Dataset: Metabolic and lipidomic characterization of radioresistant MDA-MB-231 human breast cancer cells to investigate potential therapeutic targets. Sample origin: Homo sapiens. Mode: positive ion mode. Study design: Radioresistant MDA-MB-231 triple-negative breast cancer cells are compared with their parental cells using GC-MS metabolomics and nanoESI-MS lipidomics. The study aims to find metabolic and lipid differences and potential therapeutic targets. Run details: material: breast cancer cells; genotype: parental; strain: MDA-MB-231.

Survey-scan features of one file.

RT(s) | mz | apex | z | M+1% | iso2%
104 | 792.1 | 1.7e4 | 1 | 71 | -
104 | 1040.2 | 1.7e4 | 1 | 101 | -
104 | 508.4 | 1.7e4 | - | - | -
104 | 790.3 | 2.8e4 | - | - | -
104 | 1036.2 | 2.6e4 | - | - | -
104 | 772.6 | 2.6e4 | 1 | 66 | -
104 | 783.5 | 2.2e4 | - | - | -
104 | 794.5 | 2.1e4 | - | - | -
104 | 1063.5 | 1.9e4 | - | - | -
104 | 693.9 | 1.6e4 | - | - | -
104 | 585.1 | 2.6e4 | - | - | -
104 | 1053.9 | 1.9e4 | - | - | -
104 | 670.2 | 1.8e4 | - | - | -
104 | 784.3 | 2.7e4 | - | - | -
104 | 808.4 | 2.0e4 | - | - | -
104 | 641.3 | 1.7e4 | - | - | -
104 | 806.0 | 1.7e4 | - | - | -
105 | 785.7 | 2.7e4 | - | - | -
105 | 585.3 | 2.6e4 | - | - | -
105 | 816.2 | 2.3e4 | - | - | -
105 | 809.8 | 2.2e4 | - | - | -
105 | 1169.2 | 2.1e4 | - | - | -
105 | 676.0 | 1.8e4 | - | - | -
105 | 825.9 | 1.8e4 | - | - | -
105 | 721.4 | 2.6e4 | - | - | -
105 | 833.5 | 2.2e4 | - | - | -
105 | 686.4 | 1.9e4 | - | - | -
105 | 744.8 | 1.8e4 | - | - | -
105 | 815.7 | 1.8e4 | - | - | -
105 | 763.5 | 1.7e4 | - | - | -
105 | 608.7 | 3.0e4 | - | - | -
105 | 704.4 | 2.5e4 | 1 | 65 | -
105 | 685.2 | 2.5e4 | - | - | -
105 | 775.3 | 2.2e4 | - | - | -
105 | 537.2 | 2.0e4 | - | - | -
105 | 1028.6 | 1.9e4 | - | - | -
105 | 616.8 | 1.9e4 | - | - | -
105 | 1169.7 | 2.0e4 | - | - | -
105 | 687.5 | 1.9e4 | - | - | -
105 | 805.3 | 2.4e4 | 1 | 63 | -
105 | 748.5 | 2.2e4 | - | - | -
105 | 896.8 | 2.2e4 | - | - | -
105 | 945.1 | 2.0e4 | - | - | -
105 | 756.5 | 2.0e4 | - | - | -
105 | 685.9 | 1.8e4 | - | - | -
105 | 1014.9 | 1.7e4 | - | - | -
105 | 1070.4 | 1.7e4 | - | - | -
105 | 1037.6 | 1.6e4 | - | - | -
105 | 626.9 | 3.0e4 | 1 | 43 | -
105 | 811.6 | 2.5e4 | - | - | -
105 | 1035.4 | 2.4e4 | - | - | -
105 | 815.5 | 2.4e4 | - | - | -
105 | 790.6 | 2.3e4 | - | - | -
105 | 593.6 | 2.1e4 | - | - | -
105 | 580.2 | 1.6e4 | - | - | -
105 | 817.7 | 2.6e4 | - | - | -
105 | 985.3 | 2.3e4 | - | - | -
105 | 686.2 | 2.2e4 | - | - | -
105 | 561.1 | 1.8e4 | - | - | -
105 | 538.2 | 1.6e4 | - | - | -
105 | 610.7 | 3.2e4 | - | - | -
105 | 576.5 | 2.7e4 | - | - | -
105 | 774.5 | 2.6e4 | - | - | -
105 | 1056.3 | 2.0e4 | 1 | 83 | -
105 | 1071.3 | 2.0e4 | - | - | -
105 | 828.5 | 1.7e4 | - | - | -
106 | 1168.4 | 2.7e4 | - | - | -
106 | 598.8 | 2.2e4 | - | - | -
106 | 809.5 | 2.1e4 | - | - | -
106 | 671.1 | 1.9e4 | - | - | -
106 | 504.5 | 1.8e4 | - | - | -
106 | 1036.4 | 2.6e4 | - | - | -
106 | 777.1 | 2.2e4 | - | - | -
106 | 896.7 | 2.1e4 | - | - | -
106 | 747.6 | 2.0e4 | - | - | -
106 | 1088.0 | 1.6e4 | 1 | 78 | -
106 | 795.3 | 1.6e4 | - | - | -
106 | 785.8 | 3.3e4 | - | - | -
106 | 704.5 | 3.0e4 | 1 | 54 | -
106 | 576.7 | 2.8e4 | - | - | -
106 | 1037.1 | 2.4e4 | 1 | 85 | -
106 | 775.3 | 2.3e4 | 1 | 70 | -
106 | 1054.2 | 2.3e4 | - | - | -
106 | 833.9 | 2.2e4 | - | - | -
106 | 1168.3 | 2.2e4 | - | - | -
106 | 613.0 | 1.9e4 | - | - | -
106 | 789.6 | 3.2e4 | - | - | -
106 | 985.3 | 2.7e4 | 1 | 66 | -
106 | 1035.6 | 2.4e4 | - | - | -
106 | 783.6 | 2.4e4 | - | - | -
106 | 843.3 | 2.0e4 | - | - | -
106 | 1033.7 | 1.7e4 | - | - | -
106 | 718.5 | 2.7e4 | - | - | -
106 | 768.4 | 2.5e4 | - | - | -
106 | 608.3 | 2.3e4 | - | - | -
106 | 1036.3 | 2.1e4 | - | - | -
106 | 706.5 | 3.1e4 | 1 | 60 | -
106 | 814.6 | 2.7e4 | - | - | -
106 | 1085.4 | 1.9e4 | 1 | 69 | -
106 | 1041.4 | 1.7e4 | - | - | -
106 | 836.1 | 1.6e4 | - | - | -
106 | 593.2 | 2.3e4 | - | - | -
106 | 615.0 | 2.1e4 | - | - | -
106 | 616.8 | 1.8e4 | - | - | -
106 | 792.4 | 1.9e4 | - | - | -
106 | 934.1 | 1.8e4 | - | - | -
106 | 1056.4 | 1.8e4 | - | - | -
106 | 680.2 | 1.8e4 | - | - | -
106 | 1043.5 | 1.7e4 | - | - | -
106 | 1096.0 | 1.7e4 | - | - | -
106 | 1071.9 | 1.7e4 | - | - | -
107 | 798.7 | 2.2e4 | - | - | -
107 | 749.5 | 2.0e4 | 1 | 65 | -
107 | 704.8 | 2.0e4 | - | - | -
107 | 585.3 | 2.8e4 | - | - | -
107 | 684.0 | 2.0e4 | - | - | -
107 | 535.2 | 1.7e4 | - | - | -
107 | 1043.1 | 1.7e4 | - | - | -
107 | 532.2 | 3.3e4 | - | - | -
107 | 596.9 | 2.2e4 | - | - | -
107 | 823.1 | 2.1e4 | - | - | -
107 | 797.6 | 2.0e4 | - | - | -
107 | 834.9 | 2.0e4 | - | - | -
107 | 791.0 | 1.9e4 | - | - | -
107 | 1170.5 | 1.8e4 | - | - | -
107 | 627.3 | 1.8e4 | - | - | -
107 | 762.6 | 3.3e4 | 1 | 45 | -
107 | 800.0 | 2.8e4 | - | - | -
107 | 744.5 | 2.3e4 | 1 | 40 | -
107 | 986.3 | 2.3e4 | - | - | -
107 | 943.7 | 2.0e4 | 1 | 68 | -
107 | 1015.3 | 1.9e4 | 1 | 78 | -
107 | 600.5 | 1.7e4 | - | - | -
107 | 564.2 | 2.9e4 | - | - | -
107 | 608.9 | 2.8e4 | - | - | -
107 | 733.9 | 2.4e4 | - | - | -
107 | 537.1 | 1.9e4 | - | - | -
107 | 943.9 | 1.8e4 | 1 | 75 | -
107 | 850.5 | 1.6e4 | - | - | -
107 | 817.1 | 2.8e4 | - | - | -
107 | 703.5 | 2.6e4 | - | - | -
107 | 774.6 | 2.5e4 | 1 | 72 | -
107 | 835.6 | 2.5e4 | - | - | -
107 | 811.5 | 2.1e4 | - | - | -
107 | 687.0 | 2.0e4 | - | - | -
107 | 565.1 | 2.0e4 | - | - | -
107 | 777.3 | 1.8e4 | - | - | -
107 | 1055.6 | 1.8e4 | - | - | -
107 | 607.0 | 1.7e4 | - | - | -
107 | 1168.3 | 2.3e4 | 1 | 98 | -
107 | 687.3 | 2.2e4 | 1 | 53 | -
107 | 799.2 | 2.2e4 | - | - | -
107 | 812.7 | 2.0e4 | - | - | -
107 | 642.1 | 1.7e4 | - | - | -
107 | 808.8 | 2.1e4 | - | - | -
107 | 533.1 | 2.0e4 | - | - | -
107 | 504.6 | 1.8e4 | - | - | -
107 | 824.9 | 1.7e4 | - | - | -
107 | 986.3 | 1.7e4 | - | - | -
108 | 578.2 | 2.9e4 | - | - | -
108 | 832.7 | 2.4e4 | - | - | -
108 | 833.0 | 2.1e4 | - | - | -
108 | 1168.7 | 1.8e4 | - | - | -
108 | 1045.2 | 1.7e4 | - | - | -
108 | 1035.8 | 2.6e4 | - | - | -
108 | 747.5 | 2.2e4 | - | - | -
108 | 768.7 | 2.0e4 | - | - | -
108 | 523.3 | 2.0e4 | - | - | -
108 | 792.4 | 1.8e4 | - | - | -
108 | 721.4 | 2.4e4 | - | - | -
108 | 563.8 | 2.1e4 | - | - | -
108 | 1038.3 | 2.0e4 | - | - | -
108 | 1030.6 | 1.9e4 | - | - | -
108 | 837.2 | 1.8e4 | - | - | -
108 | 668.3 | 1.6e4 | - | - | -
108 | 1033.8 | 2.2e4 | - | - | -
108 | 612.6 | 2.1e4 | - | - | -
108 | 564.5 | 2.0e4 | - | - | -
108 | 820.6 | 2.7e4 | - | - | -
108 | 1038.2 | 2.3e4 | - | - | -
108 | 1040.0 | 1.9e4 | - | - | -
108 | 1058.2 | 1.7e4 | - | - | -
108 | 745.7 | 1.6e4 | - | - | -
108 | 778.0 | 2.2e4 | - | - | -
108 | 808.4 | 2.2e4 | - | - | -
108 | 688.1 | 2.0e4 | 1 | 61 | -
108 | 1070.5 | 1.7e4 | - | - | -
108 | 748.5 | 3.0e4 | - | - | -
108 | 594.3 | 2.9e4 | - | - | -
108 | 894.8 | 2.0e4 | - | - | -
108 | 1041.7 | 1.7e4 | - | - | -
108 | 624.9 | 2.7e4 | - | - | -
108 | 808.6 | 2.5e4 | - | - | -
108 | 577.0 | 2.5e4 | - | - | -
108 | 790.4 | 2.0e4 | - | - | -
108 | 835.1 | 1.9e4 | - | - | -
108 | 522.7 | 1.8e4 | - | - | -
108 | 1042.3 | 1.7e4 | 1 | 74 | -
108 | 724.3 | 1.6e4 | - | - | -
109 | 734.7 | 3.2e4 | - | - | -
109 | 795.5 | 2.2e4 | - | - | -
109 | 796.1 | 1.9e4 | - | - | -
109 | 830.9 | 1.8e4 | - | - | -
109 | 773.2 | 1.7e4 | - | - | -
109 | 611.2 | 3.3e4 | - | - | -
109 | 985.3 | 2.5e4 | - | - | -
109 | 718.8 | 2.4e4 | - | - | -
109 | 1036.4 | 1.8e4 | - | - | -
109 | 687.9 | 1.8e4 | - | - | -
109 | 624.7 | 1.7e4 | - | - | -
109 | 835.7 | 1.6e4 | - | - | -
109 | 768.5 | 2.9e4 | - | - | -
109 | 718.5 | 2.8e4 | 1 | 73 | -
109 | 796.0 | 2.3e4 | - | - | -
109 | 508.8 | 2.2e4 | - | - | -
109 | 1008.7 | 2.0e4 | - | - | -
109 | 707.5 | 1.9e4 | - | - | -
109 | 752.4 | 1.8e4 | - | - | -
109 | 776.7 | 1.7e4 | - | - | -
109 | 1039.2 | 1.7e4 | - | - | -
109 | 648.7 | 1.6e4 | - | - | -
109 | 816.3 | 3.3e4 | - | - | -
109 | 769.6 | 2.8e4 | 1 | 60 | -
109 | 1034.8 | 2.7e4 | - | - | -
109 | 790.3 | 2.4e4 | - | - | -
109 | 1032.3 | 1.9e4 | - | - | -
109 | 591.1 | 1.8e4 | - | - | -
109 | 832.9 | 2.8e4 | - | - | -
109 | 1036.5 | 2.2e4 | - | - | -
109 | 822.0 | 2.1e4 | - | - | -
109 | 719.9 | 1.7e4 | - | - | -
109 | 895.9 | 2.9e4 | - | - | -
109 | 592.8 | 2.4e4 | - | - | -
109 | 1056.3 | 1.9e4 | - | - | -
109 | 616.6 | 1.8e4 | - | - | -
109 | 613.1 | 1.7e4 | - | - | -
109 | 706.5 | 2.8e4 | - | - | -
109 | 1014.4 | 2.6e4 | - | - | -
109 | 796.8 | 2.4e4 | - | - | -
109 | 593.6 | 2.3e4 | - | - | -
109 | 1034.3 | 2.1e4 | - | - | -
109 | 793.7 | 2.1e4 | - | - | -
109 | 772.5 | 2.1e4 | - | - | -
109 | 575.5 | 1.9e4 | - | - | -
109 | 680.1 | 1.8e4 | - | - | -
109 | 809.0 | 1.8e4 | - | - | -
109 | 624.0 | 1.7e4 | - | - | -
109 | 1085.5 | 1.7e4 | - | - | -
109 | 814.8 | 2.4e4 | 1 | 79 | -
109 | 688.6 | 2.1e4 | - | - | -
109 | 813.6 | 1.8e4 | - | - | -
109 | 1071.6 | 1.8e4 | - | - | -
109 | 806.0 | 1.8e4 | - | - | -
109 | 566.8 | 1.8e4 | - | - | -
109 | 749.4 | 1.8e4 | - | - | -
109 | 795.7 | 1.7e4 | - | - | -
109 | 702.7 | 1.7e4 | - | - | -
109 | 945.0 | 1.6e4 | - | - | -
109 | 944.0 | 1.6e4 | - | - | -
110 | 784.2 | 2.6e4 | - | - | -
110 | 1035.0 | 2.1e4 | - | - | -
110 | 764.3 | 2.0e4 | - | - | -
110 | 685.2 | 2.0e4 | - | - | -
110 | 1038.9 | 1.9e4 | 1 | 84 | -
110 | 1168.6 | 1.9e4 | 1 | 69 | -
110 | 616.0 | 1.8e4 | - | - | -
110 | 748.8 | 1.8e4 | - | - | -
110 | 843.3 | 1.6e4 | - | - | -
110 | 762.6 | 3.3e4 | 1 | 45 | -
110 | 777.2 | 1.9e4 | - | - | -
110 | 563.9 | 1.6e4 | - | - | -
110 | 532.2 | 3.3e4 | - | - | -
110 | 759.6 | 2.9e4 | - | - | -
110 | 598.8 | 2.2e4 | - | - | -
110 | 824.9 | 2.1e4 | - | - | -
110 | 1041.3 | 2.0e4 | - | - | -
110 | 670.7 | 1.9e4 | - | - | -
110 | 798.6 | 2.6e4 | - | - | -
110 | 1037.3 | 2.0e4 | - | - | -
110 | 822.6 | 1.9e4 | - | - | -
110 | 607.0 | 1.8e4 | - | - | -
110 | 565.1 | 1.8e4 | - | - | -
110 | 1156.2 | 1.8e4 | - | - | -
110 | 720.2 | 3.1e4 | 1 | 64 | -
110 | 706.7 | 2.3e4 | - | - | -
110 | 627.0 | 2.1e4 | - | - | -
110 | 983.3 | 1.8e4 | 1 | 71 | -
110 | 831.4 | 1.6e4 | - | - | -
110 | 704.6 | 2.1e4 | - | - | -
110 | 612.2 | 2.0e4 | - | - | -
110 | 823.5 | 2.0e4 | - | - | -
110 | 593.9 | 1.9e4 | - | - | -
110 | 821.2 | 2.3e4 | - | - | -
110 | 585.1 | 2.3e4 | - | - | -
110 | 1037.7 | 2.1e4 | - | - | -
110 | 750.4 | 1.9e4 | - | - | -
110 | 831.8 | 1.7e4 | - | - | -
110 | 1043.0 | 1.7e4 | - | - | -
110 | 840.7 | 1.6e4 | - | - | -
110 | 783.9 | 2.3e4 | - | - | -
110 | 641.4 | 2.1e4 | 1 | 65 | -
110 | 630.6 | 2.0e4 | - | - | -
110 | 671.2 | 1.6e4 | - | - | -
111 | 685.1 | 2.4e4 | - | - | -
111 | 684.1 | 2.3e4 | - | - | -
111 | 757.7 | 1.9e4 | - | - | -
111 | 782.6 | 3.5e4 | - | - | -
111 | 832.2 | 1.9e4 | - | - | -
111 | 522.3 | 1.7e4 | - | - | -
111 | 1010.0 | 2.9e4 | - | - | -
111 | 1035.9 | 2.6e4 | - | - | -
111 | 796.5 | 2.5e4 | - | - | -
111 | 775.5 | 1.9e4 | - | - | -
111 | 823.4 | 1.9e4 | - | - | -
111 | 816.3 | 1.8e4 | - | - | -
111 | 945.4 | 1.8e4 | - | - | -
111 | 985.3 | 2.7e4 | - | - | -
111 | 768.5 | 2.5e4 | - | - | -
111 | 800.3 | 2.5e4 | - | - | -
111 | 747.1 | 2.1e4 | - | - | -
111 | 836.7 | 1.8e4 | - | - | -
111 | 812.3 | 1.8e4 | - | - | -
111 | 1015.4 | 1.7e4 | - | - | -
111 | 807.6 | 1.7e4 | - | - | -
111 | 639.1 | 1.6e4 | - | - | -
111 | 820.6 | 2.7e4 | - | - | -
111 | 508.6 | 2.5e4 | - | - | -
111 | 762.8 | 2.4e4 | - | - | -
111 | 595.9 | 2.3e4 | - | - | -
111 | 744.6 | 1.7e4 | - | - | -
111 | 749.6 | 1.7e4 | - | - | -
111 | 780.5 | 1.7e4 | - | - | -
111 | 734.7 | 3.4e4 | - | - | -
111 | 733.6 | 3.3e4 | - | - | -
111 | 686.0 | 2.2e4 | - | - | -
111 | 1038.4 | 1.8e4 | - | - | -
111 | 593.3 | 1.8e4 | - | - | -
111 | 624.1 | 1.8e4 | - | - | -
111 | 818.0 | 2.3e4 | - | - | -
111 | 562.5 | 2.2e4 | - | - | -
111 | 768.7 | 2.1e4 | - | - | -
111 | 812.5 | 1.9e4 | - | - | -
111 | 776.6 | 1.8e4 | - | - | -
111 | 748.5 | 2.1e4 | - | - | -
111 | 480.6 | 1.9e4 | - | - | -
111 | 748.9 | 1.9e4 | - | - | -
111 | 688.1 | 1.7e4 | - | - | -
111 | 1093.6 | 1.7e4 | - | - | -
111 | 984.8 | 1.6e4 | - | - | -
111 | 764.2 | 1.6e4 | - | - | -
112 | 610.6 | 3.1e4 | - | - | -
112 | 919.0 | 1.7e4 | - | - | -
112 | 810.7 | 2.9e4 | 1 | 66 | -
112 | 596.1 | 2.4e4 | - | - | -
112 | 744.4 | 2.2e4 | 1 | 54 | -
112 | 703.5 | 2.5e4 | - | - | -
112 | 814.5 | 2.3e4 | - | - | -
112 | 823.1 | 2.0e4 | - | - | -
112 | 754.6 | 2.0e4 | - | - | -
112 | 627.6 | 1.8e4 | - | - | -
112 | 734.5 | 3.5e4 | - | - | -
112 | 895.8 | 3.4e4 | 1 | 68 | -
112 | 594.4 | 2.9e4 | - | - | -
112 | 806.4 | 2.2e4 | - | - | -
112 | 1121.8 | 1.9e4 | - | - | -
112 | 747.7 | 2.6e4 | - | - | -
112 | 1037.5 | 1.9e4 | - | - | -
112 | 598.8 | 1.8e4 | - | - | -
112 | 668.2 | 1.7e4 | - | - | -
112 | 790.5 | 2.4e4 | - | - | -
112 | 719.7 | 2.3e4 | - | - | -
112 | 585.4 | 2.1e4 | - | - | -
112 | 676.4 | 1.8e4 | - | - | -
112 | 820.9 | 2.9e4 | - | - | -
112 | 822.4 | 2.0e4 | - | - | -
112 | 686.1 | 1.9e4 | - | - | -
112 | 1037.3 | 1.9e4 | - | - | -
112 | 612.1 | 1.8e4 | - | - | -
112 | 943.7 | 1.6e4 | - | - | -
112 | 843.0 | 1.6e4 | - | - | -
112 | 815.8 | 2.3e4 | - | - | -
112 | 504.7 | 2.1e4 | - | - | -
112 | 565.2 | 1.7e4 | - | - | -
112 | 704.5 | 1.7e4 | - | - | -
112 | 1039.3 | 1.6e4 | - | - | -
112 | 1044.3 | 1.6e4 | - | - | -
112 | 686.6 | 1.6e4 | - | - | -
113 | 508.8 | 2.0e4 | - | - | -
113 | 585.0 | 2.5e4 | - | - | -
113 | 784.3 | 2.2e4 | - | - | -
113 | 609.1 | 2.1e4 | - | - | -
113 | 798.8 | 2.1e4 | - | - | -
113 | 943.8 | 1.9e4 | - | - | -
113 | 794.6 | 1.9e4 | - | - | -
113 | 598.2 | 1.8e4 | - | - | -
113 | 591.3 | 1.7e4 | - | - | -
113 | 824.3 | 1.6e4 | - | - | -
113 | 808.7 | 2.9e4 | - | - | -
113 | 614.9 | 2.1e4 | - | - | -
113 | 825.1 | 2.0e4 | - | - | -
